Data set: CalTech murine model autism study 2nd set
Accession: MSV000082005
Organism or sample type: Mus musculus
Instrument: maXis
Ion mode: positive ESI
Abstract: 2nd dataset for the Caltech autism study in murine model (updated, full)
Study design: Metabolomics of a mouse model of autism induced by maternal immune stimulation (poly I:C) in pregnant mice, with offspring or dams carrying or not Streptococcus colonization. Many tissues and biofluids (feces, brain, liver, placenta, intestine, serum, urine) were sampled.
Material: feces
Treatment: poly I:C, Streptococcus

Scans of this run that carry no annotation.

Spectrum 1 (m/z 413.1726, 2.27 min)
S, 20-100%: 232.1339,250.1435
M, 5-20%: 174.0907,190.1215,202.1239,204.1378,251.1457
W, 0-5%: 86.0989,134.0624,147.1184,162.0945,167.0723,175.0959,184.0715,214.1164,411.2012,411.2289,411.2609,413.1776

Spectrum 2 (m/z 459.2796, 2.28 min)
S, 20-100%: 89.0580,133.0862,177.1133,457.2153,459.2783
M, 5-20%: 86.0956,131.0680,131.0840,175.0687,189.1212,206.1217,207.1329,229.1507,247.1139,252.1250,318.1070,318.1530,323.0940,360.1735,360.2646,372.1892,457.1464

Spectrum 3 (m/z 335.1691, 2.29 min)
S, 20-100%: 112.0868,333.1657,335.1718
M, 5-20%: 84.0820,116.0711,135.0840,155.0876,159.0941,165.1376,175.0429,180.0959,181.0515,207.0671,245.0904,261.0952,283.1041,291.1062,292.1318,317.1181,317.1523,326.6519,333.2135

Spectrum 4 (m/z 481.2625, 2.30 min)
S, 20-100%: 481.2594
M, 5-20%: 86.0958,182.0814,183.0824,187.1054,193.1343,201.1261,207.0773,270.1495,279.0838,304.0598,348.1859,362.9667,405.8978,444.2249,465.1981,478.1711,478.2254,478.7010,479.1642,479.1983,479.2415

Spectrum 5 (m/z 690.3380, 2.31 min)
S, 20-100%: 213.1229,248.0950,688.3859,690.3397
M, 5-20%: 212.0709,214.1278,242.1510,266.1014,282.0857,301.1259,311.1043,347.1316,365.1368,394.1751,424.1947,440.2090,442.2007,636.2930,672.3281,687.2889,688.2076,688.2866

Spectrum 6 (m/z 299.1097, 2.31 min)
S, 20-100%: 299.1096
W, 0-5%: 86.0976,117.0597,126.0604,136.0787,141.0662,145.0997,160.0650,161.0621,167.0688,184.0754,219.1208,227.0877,237.1108,258.1003,280.1240,281.7857,289.1034,294.1127,297.1091,297.1531,297.1870

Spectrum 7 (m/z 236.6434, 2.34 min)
S, 20-100%: 137.0596,235.1411
M, 5-20%: 84.0814,97.0621,107.0528,115.0429,135.1180,139.0802,148.1297,155.0666,155.1337,167.0219,171.1044,174.0813,180.0992,182.0378,185.1147,190.1162,199.8107,207.1197,214.1637,221.0801

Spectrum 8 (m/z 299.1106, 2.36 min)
S, 20-100%: 134.0992,255.1328,297.1451,299.1080
M, 5-20%: 84.0795,120.0825,125.0618,177.1022,183.0663,189.0813,195.1131,205.1411,221.0627,223.1112,237.0764,237.1990,240.0935,247.1599,248.1263,270.1083,275.0436,279.7609

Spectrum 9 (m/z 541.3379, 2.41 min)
S, 20-100%: 206.1175,458.2627,539.2565,541.3378
M, 5-20%: 100.0758,121.0626,146.0608,160.0795,171.1479,205.0634,205.1344,223.0674,251.1551,277.1308,393.2789,459.2677,471.1872,497.2297,508.0062,509.9966,519.0084,538.2787

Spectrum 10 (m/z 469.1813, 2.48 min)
S, 20-100%: 173.0698,177.0556,191.0800,206.1149,307.1228,325.1408,415.1512,433.1610,444.7147,451.1736,452.1805,466.2255,469.1830
M, 5-20%: 147.0461,245.0907,294.2181,308.1299,331.1329,449.1981,453.2287,466.1809,467.2303

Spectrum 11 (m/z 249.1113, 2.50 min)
S, 20-100%: 159.0800,219.0959,249.1127
M, 5-20%: 84.0438,95.0502,97.0623,105.0724,107.0534,117.0732,152.1194,171.0888,174.9966,184.0723,189.0761,198.0636,202.0014,204.0702,205.0790,215.0264,225.0651,226.1225,232.0973

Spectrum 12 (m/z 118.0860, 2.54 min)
S, 20-100%: 118.0640,118.0865

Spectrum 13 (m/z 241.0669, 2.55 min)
S, 20-100%: 241.0655
M, 5-20%: 85.0302,129.1397,137.1342,137.9891,144.0758,151.0281,153.0999,154.1411,173.0609,181.0434,194.0384,194.1381,195.1253,196.0618,196.0826,200.0012,209.0726,210.1278,220.0784,224.1700,234.0544

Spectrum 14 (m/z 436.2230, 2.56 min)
S, 20-100%: 436.2244
M, 5-20%: 84.0802,86.0953,130.0696,130.0889,146.0359,184.0718,198.1163,229.1269,271.0653,285.1188,320.1293,326.1398,331.1636,343.1204,348.1244,349.1475,417.1200,420.1909,427.2095,434.2011,434.2530

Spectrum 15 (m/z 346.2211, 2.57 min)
S, 20-100%: 346.2220
M, 5-20%: 139.1123,241.1432,298.1774,344.2181
W, 0-5%: 85.0268,86.0972,134.0435,144.1031,157.1208,161.0567,180.0637,212.0199,226.0841,242.1431,257.0681,269.1847,285.1117,299.1769,315.1647,319.2442,329.1205

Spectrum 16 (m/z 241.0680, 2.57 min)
S, 20-100%: 241.0676
M, 5-20%: 109.0637,114.0671,118.0922,133.0290,133.0988,141.0288,149.0563,153.0555,169.1085,178.1196,179.1476,180.0578,205.1222,208.0621,220.1357,230.0924,235.1242
W, 0-5%: 111.0578,137.0963,181.0469,216.9164

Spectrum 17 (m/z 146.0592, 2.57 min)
S, 20-100%: 118.0606,146.0583
M, 5-20%: 104.0119,122.0041

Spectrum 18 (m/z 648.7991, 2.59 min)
S, 20-100%: 217.0782,217.1331,227.0650,245.1225,288.2061,321.1411,639.7899,647.2229,648.7966
M, 5-20%: 175.1149,176.1195,227.1287,249.1493,255.1116,381.1444,388.2004,388.6909,401.1936,629.2681,631.2731,640.2926,646.2919

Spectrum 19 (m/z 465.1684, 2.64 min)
S, 20-100%: 149.0598,220.1317,237.1589,385.2119,386.2176
M, 5-20%: 121.0625,221.1366,238.1635,269.1122,387.2145,462.2576,463.2390,465.1692
W, 0-5%: 86.0955,88.0423,155.1189,201.0575,258.0422,270.1132,329.0307,381.0923,385.2732

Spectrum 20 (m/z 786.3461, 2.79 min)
S, 20-100%: 136.0751,146.0573,188.0671,205.0947,245.1273,265.1159,273.1224,290.1495,301.1177,306.1436,314.1508,402.1648,482.2103,582.2592,786.3464
M, 5-20%: 191.0795,217.1166,374.1665,505.2227,588.2434,606.2537,783.3544

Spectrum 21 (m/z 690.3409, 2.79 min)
S, 20-100%: 213.1240,214.1259,228.0611,690.3360
M, 5-20%: 165.1133,175.1189,200.0899,248.0974,258.0799,291.1506,319.1286,321.1883,329.1171,329.1424,347.1220,424.1892,460.2127,672.3259,687.2274,687.3549,688.2666,688.8265

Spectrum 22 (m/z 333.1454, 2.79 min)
S, 20-100%: 107.0482,140.0699,146.0596,149.0582,172.0384,204.0661,205.0789,206.0766,243.1096,255.0645,261.1204,281.1189,303.1338,320.1334,321.1501,331.1249
M, 5-20%: 141.0827,227.0693,256.1238,260.1114,263.0807,300.1202

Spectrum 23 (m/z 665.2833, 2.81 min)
S, 20-100%: 303.1310,321.1432
M, 5-20%: 140.0717,198.0911,206.0793,208.1014,243.1121,261.1227,271.1004,304.1408,319.1295,322.1473,350.1789,633.2632,647.2773,648.2698,662.2360,662.3019,665.2891
W, 0-5%: 136.0750,191.1059,229.0903

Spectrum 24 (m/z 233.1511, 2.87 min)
S, 20-100%: 145.0997,233.1526
M, 5-20%: 81.0679,90.9490,99.0812,107.0833,116.9707,133.0606,143.0878,147.0952,170.0558,177.0795,178.1026,181.0921,186.0797,186.1503,187.1476,188.1505,201.0717,209.0833,211.0599,215.1511

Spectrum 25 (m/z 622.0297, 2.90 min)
S, 20-100%: 622.0267
M, 5-20%: 86.0987,123.0431,137.0569,185.1285,203.0652,216.1440,327.1362,331.1589,393.9799,401.8370,457.9880,477.9803,487.9182,584.1400,616.5793,618.2101,619.2437,619.2731,619.3084,619.3716,620.3151

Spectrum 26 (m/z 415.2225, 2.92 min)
S, 20-100%: 220.1324,237.1568,415.2250
M, 5-20%: 201.0505,220.0355,226.0800,250.1468,251.1467,267.1733,337.7577,413.1082,413.1882,413.2314,413.2924,413.6869
W, 0-5%: 116.0688,137.0585,149.0583,175.1223,179.0688,207.0629,221.1382

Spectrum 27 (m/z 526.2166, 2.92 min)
S, 20-100%: 237.1008,251.1139,265.0919,293.0895,295.1064,307.1058,313.1175,325.1169,353.1106,385.1348,462.2034,494.1931,495.1989,523.2713,524.2462,524.2969,526.2220
M, 5-20%: 116.0705,222.0927,225.1026,285.1043,294.0949

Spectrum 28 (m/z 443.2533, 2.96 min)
S, 20-100%: 130.1196,206.1195,277.1960,419.0962,443.2471
M, 5-20%: 76.0408,181.0591,188.0510,248.1214,276.2152,278.1775,296.2063,298.2080,303.1095,318.1486,320.1458,331.0788,409.0678,440.2534,440.2795,441.2075,441.2509

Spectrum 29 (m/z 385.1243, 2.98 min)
S, 20-100%: 220.1330,237.1591,385.1249
M, 5-20%: 121.0634,149.0628,219.1423,221.1396,383.1819,383.2357
W, 0-5%: 89.1079,123.0457,126.0232,147.1163,161.0664,247.0807,301.2120,315.7408,365.2331,366.1821,367.1984,371.1830,383.1467

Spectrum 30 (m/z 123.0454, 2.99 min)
S, 20-100%: 123.0483
M, 5-20%: 80.0453,95.0497
